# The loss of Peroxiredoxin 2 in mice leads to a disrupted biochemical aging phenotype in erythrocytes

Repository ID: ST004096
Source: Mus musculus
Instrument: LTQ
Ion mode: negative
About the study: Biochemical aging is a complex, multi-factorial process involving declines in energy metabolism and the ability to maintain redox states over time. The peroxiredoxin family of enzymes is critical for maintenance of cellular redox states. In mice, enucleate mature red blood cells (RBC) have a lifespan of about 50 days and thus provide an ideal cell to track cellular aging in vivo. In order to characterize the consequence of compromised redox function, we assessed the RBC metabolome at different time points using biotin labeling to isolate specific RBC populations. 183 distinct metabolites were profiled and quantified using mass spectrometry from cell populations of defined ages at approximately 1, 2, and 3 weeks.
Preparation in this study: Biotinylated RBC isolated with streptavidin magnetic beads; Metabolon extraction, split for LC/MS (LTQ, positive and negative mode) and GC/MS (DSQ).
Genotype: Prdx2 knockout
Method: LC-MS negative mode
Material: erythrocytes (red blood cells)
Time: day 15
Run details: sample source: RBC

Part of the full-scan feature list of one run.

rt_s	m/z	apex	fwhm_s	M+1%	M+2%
18	106.4	1.7e4	5	-	-
32	364.9	2.1e4	2	16	-
33	265.0	2.7e5	3	4	2
33	132.1	5.0e4	3	-	-
33	530.8	3.4e4	2	8	-
33	339.0	1.6e4	3	-	-
34	185.0	3.3e4	3	-	-
35	362.8	2.4e4	2	15	-
36	195.0	4.2e5	3	-	-
36	292.8	2.6e5	3	1	-
36	390.6	2.4e5	2	2	4
36	143.0	1.9e5	3	4	-
36	488.5	1.5e5	2	-	-
36	586.4	8.4e4	2	2	5
36	684.3	2.7e4	2	-	-
36	130.1	2.2e4	3	-	-
36	171.1	2.1e4	3	-	-
37	487.9	1.9e4	3	-	-
38	708.8	8.0e4	2	35	-
38	806.6	3.7e4	2	19	14
38	157.0	3.2e4	5	-	-
38	565.1	3.0e4	3	-	-
38	611.1	1.3e5	2	22	-
38	207.0	2.8e4	3	-	-
39	133.0	2.7e5	2	-	-
39	135.0	1.1e5	2	-	-
39	132.3	2.2e4	3	-	-
39	193.1	1.9e4	3	-	-
39	460.4	4.8e4	2	43	-
39	515.4	3.3e4	2	-	-
39	302.9	3.0e4	3	-	-
39	514.6	2.0e4	5	-	-
39	329.0	2.0e4	2	-	-
39	466.4	1.9e4	2	-	-
39	355.2	1.7e4	2	-	-
39	195.8	7.8e4	2	19	-
39	462.5	7.5e4	2	28	-
39	193.8	5.0e4	2	-	-
39	197.8	4.6e4	2	-	-
39	464.4	4.4e4	2	30	-
